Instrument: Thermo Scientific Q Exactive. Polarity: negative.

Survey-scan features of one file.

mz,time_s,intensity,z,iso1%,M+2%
212.068,306,4.6e4,-,-,-
143.023,307,1.6e5,-,-,-
185.158,307,1.0e5,-,-,-
213.150,307,7.5e4,-,-,-
248.198,307,6.1e4,-,-,-
183.069,307,4.6e4,-,-,-
89.043,308,2.4e5,-,-,-
105.019,308,7.3e4,-,-,-
92.063,308,4.7e4,-,-,-
102.046,308,4.0e4,-,-,-
179.056,308,8.9e4,-,-,-
148.052,308,4.2e4,-,-,-
260.122,308,4.2e4,-,-,-
242.176,309,2.3e5,1,14,-
250.076,309,1.4e5,-,-,-
182.921,309,1.4e5,-,-,-
131.045,309,1.1e5,-,-,-
475.133,309,7.8e4,-,-,-
210.076,309,7.1e4,-,-,-
166.062,309,6.7e4,-,-,-
285.001,309,5.9e4,-,-,-
225.027,309,4.2e4,-,-,-
315.181,309,3.7e4,-,-,-
144.012,309,3.4e4,-,-,-
287.150,309,3.3e4,-,-,-
103.004,309,3.4e5,-,-,-
381.150,309,1.1e5,-,-,-
75.000,309,1.0e5,-,-,-
377.130,309,9.4e4,-,-,-
222.046,309,8.7e4,-,-,-
108.029,309,7.1e4,-,-,-
145.087,309,5.8e4,-,-,-
274.068,309,5.3e4,-,-,-
219.037,309,4.8e4,-,-,-
370.156,309,4.6e4,-,-,-
249.069,309,3.9e4,-,-,-
376.134,309,3.3e4,-,-,-
247.068,310,3.1e5,-,-,-
289.050,310,2.3e5,-,-,-
136.862,310,2.1e5,-,-,-
100.031,310,1.2e5,-,-,-
377.146,310,1.1e5,-,-,-
331.097,310,5.3e4,-,-,-
73.020,310,4.6e4,-,-,-
215.033,310,4.4e4,-,-,-
104.035,310,4.2e4,-,-,-
416.142,310,3.9e4,-,-,-
365.181,310,3.9e4,-,-,-
378.909,310,3.8e4,-,-,-
211.073,311,2.9e5,-,-,-
220.049,311,2.6e5,-,-,-
565.229,311,2.6e5,-,-,-
327.100,311,1.5e5,-,-,-
138.860,311,1.5e5,-,-,-
244.094,311,1.3e5,-,-,-
195.077,311,9.3e4,-,-,-
373.125,311,6.6e4,-,-,-
87.027,311,6.4e4,-,-,-
247.102,311,5.9e4,-,-,-
123.946,311,5.9e4,-,-,-
564.233,311,5.3e4,-,-,-
145.014,311,5.0e4,-,-,-
192.958,311,4.7e4,-,-,-
122.045,311,4.3e4,-,-,-
225.796,311,3.2e4,-,-,-
278.132,311,3.2e4,-,-,-
154.062,311,3.2e5,-,-,-
114.936,311,2.7e5,-,-,-
215.092,311,2.2e5,1,13,-
187.080,311,1.4e5,-,-,-
307.140,311,5.4e4,-,-,-
205.051,311,3.8e4,-,-,-
392.141,311,3.7e4,-,-,-
132.013,311,3.5e4,-,-,-
193.062,311,3.5e4,-,-,-
379.382,311,3.4e4,-,-,-
215.129,311,3.4e4,-,-,-
225.054,311,3.3e4,-,-,-
349.082,311,3.2e4,-,-,-
141.071,312,3.2e5,-,-,-
118.970,312,1.4e5,-,-,-
223.798,312,6.0e4,-,-,-
267.999,312,4.8e4,-,-,-
352.046,312,4.7e4,-,-,-
76.039,312,4.1e4,-,-,-
231.082,312,3.2e4,-,-,-
91.031,312,7.3e4,-,-,-
246.101,312,6.9e4,-,-,-
229.108,312,5.5e4,-,-,-
288.054,312,5.4e4,-,-,-
189.077,312,4.8e4,-,-,-
485.633,312,4.4e4,-,-,-
249.076,312,3.2e4,-,-,-
168.030,312,3.2e4,-,-,-
184.996,313,1.1e5,-,-,-
247.948,313,6.3e4,-,-,-
221.800,313,6.0e4,-,-,-
134.895,313,5.8e4,-,-,-
197.808,313,5.6e4,-,-,-
221.159,313,4.5e4,-,-,-
